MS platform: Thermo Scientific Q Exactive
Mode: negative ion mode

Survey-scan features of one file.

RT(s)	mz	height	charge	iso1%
432	270.618	1.6e5	-	-
432	339.145	1.6e5	-	-
432	228.993	1.4e5	-	-
432	466.293	1.3e5	-	-
432	588.660	1.3e5	-	-
432	481.236	1.2e5	-	-
432	524.299	8.3e5	1	32
432	508.340	4.5e5	-	-
432	544.267	2.8e5	1	34
432	496.268	1.8e5	-	-
432	457.236	1.8e5	-	-
432	448.216	1.6e5	-	-
432	605.323	1.5e5	-	-
432	657.332	1.4e5	-	-
432	226.012	1.4e5	-	-
432	329.672	1.3e5	-	-
432	627.349	1.2e5	-	-
432	210.983	1.2e5	-	-
432	529.907	1.2e5	-	-
432	518.284	1.2e5	-	-
432	435.251	1.1e5	-	-
432	192.066	5.5e5	1	12
432	595.289	4.5e5	1	30
432	409.236	1.7e5	-	-
432	597.305	1.7e5	-	-
432	498.262	1.7e5	-	-
432	411.203	1.6e5	-	-
432	224.165	1.5e5	-	-
432	337.167	1.3e5	-	-
432	398.104	1.2e5	-	-
433	226.996	4.4e5	-	-
433	305.160	4.0e5	1	18
433	260.104	2.3e5	-	-
433	218.034	1.9e5	-	-
433	365.246	1.5e5	-	-
433	835.007	1.1e5	-	-
433	201.055	1.1e5	-	-
433	208.934	2.4e5	-	-
433	206.082	1.1e5	-	-
434	514.657	2.2e5	-	-
435	160.842	7.2e5	-	-
435	162.839	6.2e5	-	-
435	571.288	1.5e5	-	-
435	462.286	1.1e5	-	-
435	96.970	1.2e5	-	-
435	143.027	1.2e5	-	-
436	623.995	2.6e5	1	50
437	597.494	1.8e5	-	-
437	70.965	1.2e5	-	-
437	599.491	1.1e5	-	-
437	598.492	1.4e5	-	-
437	545.489	1.3e5	-	-
437	141.029	1.2e5	-	-
438	622.997	1.5e5	-	-
438	596.495	1.9e5	-	-
439	160.842	4.9e5	-	-
439	162.839	4.4e5	-	-
439	595.497	1.5e5	-	-
439	164.836	1.4e5	-	-
439	100.004	2.4e5	-	-
439	330.919	1.2e5	-	-
440	245.093	1.1e5	-	-
441	530.279	5.1e5	1	32
441	661.276	2.9e5	1	31
441	231.077	2.5e5	-	-
444	291.075	1.7e5	-	-
444	731.000	1.1e5	-	-
445	625.993	1.5e5	-	-
445	141.030	1.2e5	-	-
445	70.965	1.1e5	-	-
445	143.029	1.1e5	-	-
446	140.922	1.2e5	-	-
446	142.917	1.2e5	-	-
448	178.051	2.2e5	-	-
450	691.338	1.1e5	-	-
451	280.042	2.7e5	-	-
451	499.266	1.8e5	-	-
451	462.286	1.8e5	-	-
451	500.260	1.6e5	-	-
452	172.098	1.8e5	-	-
452	498.262	5.4e5	-	-
453	158.082	1.4e5	-	-
453	465.305	2.8e5	-	-
453	281.036	8.4e5	-	-
453	518.988	2.1e5	-	-
453	333.477	1.9e5	-	-
453	728.670	1.3e5	-	-
453	528.263	2.6e5	1	30
454	263.628	1.7e5	-	-
454	500.278	6.4e5	1	31
454	70.926	1.3e5	-	-
454	926.342	1.2e5	-	-
454	243.062	4.5e5	-	-
455	837.671	1.1e5	-	-
455	698.660	1.3e5	-	-
455	696.331	1.1e5	-	-
456	137.986	1.9e5	-	-
456	835.009	1.4e5	-	-
456	800.007	1.2e5	-	-
456	326.111	2.5e5	-	-
456	604.330	1.4e5	-	-
456	624.660	1.3e5	-	-
456	407.989	9.3e5	-	-
456	434.490	4.4e5	-	-
456	802.670	1.8e5	-	-
456	786.998	1.5e5	-	-
456	549.996	1.5e5	-	-
456	196.973	1.3e5	-	-
456	768.665	1.2e5	-	-
457	381.487	6.5e5	-	-
457	447.984	1.3e5	-	-
457	428.985	3.4e5	-	-
457	141.029	1.3e5	-	-
458	176.952	1.4e5	-	-
459	140.923	1.3e5	-	-
459	497.991	1.2e5	-	-
460	408.654	1.9e5	-	-
460	224.067	1.6e5	-	-
460	275.481	4.0e5	-	-
460	553.990	2.7e5	-	-
460	586.662	1.6e5	-	-
460	678.330	1.4e5	-	-
460	246.991	1.4e5	-	-
460	731.999	2.2e5	-	-
460	143.970	1.2e5	-	-
460	945.010	1.1e5	-	-
461	765.337	1.7e5	-	-
461	141.029	1.4e5	-	-
461	143.027	1.4e5	-	-
461	70.965	1.4e5	-	-
461	87.999	1.1e5	-	-
461	385.481	4.0e5	-	-
461	429.650	2.6e5	-	-
461	305.067	2.4e5	-	-
461	640.332	1.6e5	-	-
461	676.333	1.6e5	-	-
461	642.994	1.6e5	-	-
461	946.008	1.5e5	-	-
461	781.674	1.1e5	-	-
462	696.663	5.0e5	-	-
462	657.999	1.9e5	-	-
462	729.336	1.9e5	-	-
462	98.025	4.3e5	-	-
462	550.662	2.4e5	1	22
462	835.342	2.1e5	1	25
462	840.667	1.7e5	-	-
462	329.981	1.4e5	-	-
463	380.489	3.0e5	-	-
463	658.665	1.9e5	-	-
463	146.028	1.9e5	-	-
463	570.992	1.5e5	-	-
463	131.035	1.2e5	-	-
463	72.963	1.1e5	-	-
463	551.993	4.1e5	-	-
463	692.669	3.4e5	-	-
463	837.340	3.4e5	-	-
463	839.004	3.1e5	-	-
463	840.002	2.9e5	-	-
463	463.654	2.5e5	-	-
463	514.993	2.4e5	-	-
463	462.323	2.4e5	-	-
463	409.320	2.3e5	-	-
463	697.995	2.2e5	-	-
463	872.674	2.0e5	-	-
463	554.656	1.9e5	-	-
463	677.665	1.8e5	-	-
463	443.324	1.7e5	-	-
463	493.484	1.7e5	-	-
463	678.996	1.6e5	-	-
463	483.319	1.5e5	-	-
464	383.484	9.0e5	-	-
464	498.990	8.4e5	-	-
464	460.992	8.4e5	-	-
464	491.488	4.8e5	-	-
464	516.658	4.2e5	-	-
464	445.987	4.2e5	-	-
464	481.988	3.1e5	-	-
464	425.656	2.0e5	-	-
464	433.492	1.9e5	-	-
464	767.335	1.6e5	-	-
464	874.671	1.4e5	-	-
464	800.673	1.4e5	-	-
464	834.009	1.3e5	-	-
464	764.671	1.3e5	-	-
464	571.991	1.1e5	-	-
464	307.974	1.8e5	-	-
464	785.668	1.8e5	-	-
464	839.503	1.4e5	-	-
464	695.332	7.5e5	-	-
464	836.674	2.9e5	3	115
464	731.333	1.7e5	-	-
464	786.333	1.6e5	-	-
464	695.665	1.3e5	-	-
464	392.318	1.2e5	-	-
464	927.008	1.2e5	-	-
464	356.482	1.1e5	-	-
465	498.324	8.7e5	-	-
465	436.487	6.7e5	-	-
465	785.002	2.8e5	-	-
465	783.005	2.7e5	-	-
465	544.490	1.8e5	-	-
465	873.340	1.8e5	-	-
465	874.005	1.6e5	-	-
465	530.279	1.3e5	-	-
465	70.927	1.2e5	-	-
465	142.919	1.2e5	-	-
465	424.991	1.1e5	-	-
465	410.984	6.1e5	-	-
465	304.978	2.7e5	-	-
465	482.654	2.2e5	-	-
465	766.669	2.0e5	-	-
465	386.480	1.7e5	-	-
465	568.995	1.7e5	-	-
465	639.666	1.6e5	-	-
465	875.337	1.5e5	-	-
465	589.992	1.2e5	-	-
465	607.659	1.1e5	-	-
465	463.987	8.1e5	-	-
465	695.998	6.0e5	-	-
465	438.484	3.8e5	-	-
465	697.329	3.6e5	-	-
465	443.990	3.0e5	-	-
465	359.978	2.5e5	-	-
465	405.992	2.0e5	-	-
465	461.658	1.7e5	-	-
466	490.489	6.7e5	-	-
466	445.321	4.8e5	-	-
466	836.008	4.5e5	-	-
466	466.983	3.4e5	-	-
466	642.329	2.6e5	-	-
466	640.998	2.2e5	-	-
466	439.483	2.0e5	-	-
466	621.999	1.6e5	-	-
466	803.335	1.4e5	-	-
466	944.510	1.3e5	-	-
466	518.654	2.6e5	-	-
466	623.330	1.3e5	-	-
466	784.003	1.1e5	-	-
466	446.653	3.9e5	-	-
466	513.995	3.0e5	-	-
466	277.478	2.7e5	-	-
466	691.338	1.2e5	-	-
467	426.988	4.6e5	-	-
467	569.994	1.6e5	-	-
467	555.321	1.2e5	-	-
467	140.922	1.5e5	-	-
467	70.926	1.5e5	-	-
467	142.917	1.5e5	-	-
467	502.318	1.1e5	-	-
467	87.946	1.1e5	-	-
467	892.006	1.1e5	-	-
467	384.483	6.5e5	-	-
467	178.949	1.8e5	-	-
467	430.316	1.3e5	-	-
467	357.481	1.1e5	-	-
468	326.487	2.6e5	-	-
468	141.973	1.2e5	-	-
468	659.331	2.1e5	-	-
468	317.162	1.8e5	-	-
468	675.668	1.7e5	-	-
468	694.333	1.3e5	-	-
468	871.343	1.1e5	-	-
468	533.659	1.1e5	-	-
468	408.987	7.5e5	-	-
468	303.070	7.5e5	-	-
468	497.659	7.1e5	1	17
468	302.981	5.5e5	-	-
468	496.993	4.4e5	-	-
468	500.987	4.3e5	-	-
468	426.322	3.8e5	-	-
468	300.984	3.0e5	-	-
468	515.326	3.0e5	-	-
468	519.986	2.7e5	-	-
468	501.652	2.3e5	-	-
468	297.098	2.0e5	-	-
468	360.977	1.6e5	-	-
468	499.323	1.4e5	-	-
468	541.495	1.4e5	-	-
468	328.982	1.2e5	-	-
468	661.328	1.2e5	-	-
469	552.659	3.6e5	-	-
469	605.662	2.1e5	-	-
469	479.325	1.9e5	-	-
469	944.011	1.7e5	-	-
469	496.327	2.5e5	-	-
469	274.483	2.5e5	-	-
469	801.338	1.5e5	-	-
469	766.003	1.8e5	-	-
470	515.992	7.6e5	-	-
470	500.321	6.3e5	-	-
470	517.323	4.3e5	-	-
470	492.486	3.3e5	-	-
470	839.337	2.9e5	-	-
470	486.495	1.5e5	-	-
470	872.009	1.4e5	-	-
470	606.993	1.3e5	-	-
470	249.977	1.1e5	-	-
470	942.013	1.1e5	-	-
470	201.967	1.1e5	-	-
470	91.967	8.3e5	-	-
470	499.656	8.2e5	-	-
470	489.491	6.4e5	-	-
470	160.842	6.1e5	-	-
470	162.839	5.3e5	-	-
470	444.656	4.3e5	-	-
470	465.984	3.8e5	-	-
470	481.322	2.9e5	-	-
470	784.337	2.7e5	-	-
470	413.980	2.4e5	-	-
470	543.492	2.0e5	-	-
470	164.836	1.9e5	-	-
470	411.317	1.8e5	-	-
470	692.004	1.7e5	-	-
470	836.507	1.6e5	-	-
470	768.000	1.5e5	-	-
470	392.984	1.1e5	-	-
470	128.035	5.3e5	-	-
470	447.318	2.2e5	-	-
470	802.004	1.8e5	-	-
470	834.676	1.3e5	-	-
471	461.991	7.8e5	-	-
471	110.917	4.5e5	-	-
471	783.671	3.0e5	-	-
471	479.991	2.9e5	-	-
471	782.339	1.8e5	-	-
471	730.668	1.8e5	-	-
471	643.660	1.5e5	-	-
471	604.996	1.4e5	-	-
471	675.002	1.3e5	-	-
471	478.660	1.1e5	-	-
471	804.001	1.1e5	-	-
471	353.987	8.0e5	-	-
471	411.983	7.2e5	-	-
471	427.653	5.2e5	-	-
471	488.492	4.9e5	-	-
471	693.335	4.7e5	-	-
471	428.319	4.5e5	-	-
471	551.327	3.5e5	-	-
471	838.671	3.2e5	-	-
471	487.493	2.9e5	-	-
471	641.663	2.3e5	-	-
471	459.994	2.2e5	-	-
471	587.994	1.8e5	-	-
471	837.506	1.7e5	-	-
471	589.326	1.4e5	-	-
471	694.667	7.6e5	-	-
471	694.001	6.5e5	1	21
471	437.486	5.4e5	-	-
471	146.967	4.2e5	-	-
471	352.989	3.8e5	-	-
471	464.320	2.3e5	-	-
471	676.999	2.0e5	-	-
472	382.486	8.9e5	-	-
472	358.980	7.9e5	-	-
472	332.478	5.4e5	-	-
472	553.324	3.7e5	-	-
472	516.990	3.4e5	-	-
472	730.002	2.6e5	-	-
472	659.996	1.9e5	-	-
472	838.504	1.9e5	-	-
472	458.995	1.8e5	-	-
472	732.664	1.2e5	-	-
472	696.996	1.1e5	-	-
472	305.977	7.9e5	-	-
472	127.943	7.7e5	-	-
472	435.489	6.0e5	-	-
472	838.005	5.2e5	-	-
472	160.842	3.9e5	-	-
472	410.651	2.1e5	-	-
472	542.493	1.8e5	-	-
472	660.662	1.8e5	-	-
472	391.652	1.3e5	-	-
472	278.477	1.3e5	-	-
472	252.973	4.5e5	-	-
472	276.479	3.8e5	-	-
472	480.657	3.3e5	-	-
472	406.990	2.2e5	-	-
472	412.981	2.0e5	-	-
472	606.327	1.9e5	-	-
472	588.660	1.7e5	-	-
472	519.320	1.6e5	-	-
472	587.328	1.5e5	-	-
472	622.664	1.2e5	-	-
473	517.989	6.4e5	-	-
473	208.061	1.5e5	-	-
473	140.923	1.4e5	-	-
473	142.919	1.3e5	-	-
473	534.990	1.2e5	-	-
473	87.947	1.1e5	-	-
473	70.927	1.2e5	-	-
473	835.508	1.1e5	-	-
473	731.000	1.1e5	-	-
474	108.029	1.2e5	-	-
474	87.999	1.1e5	-	-
474	263.113	2.5e5	-	-
477	152.002	3.9e5	-	-
477	137.024	2.2e5	-	-
477	79.957	1.5e5	-	-
477	198.954	2.5e5	-	-
477	93.034	2.0e5	-	-
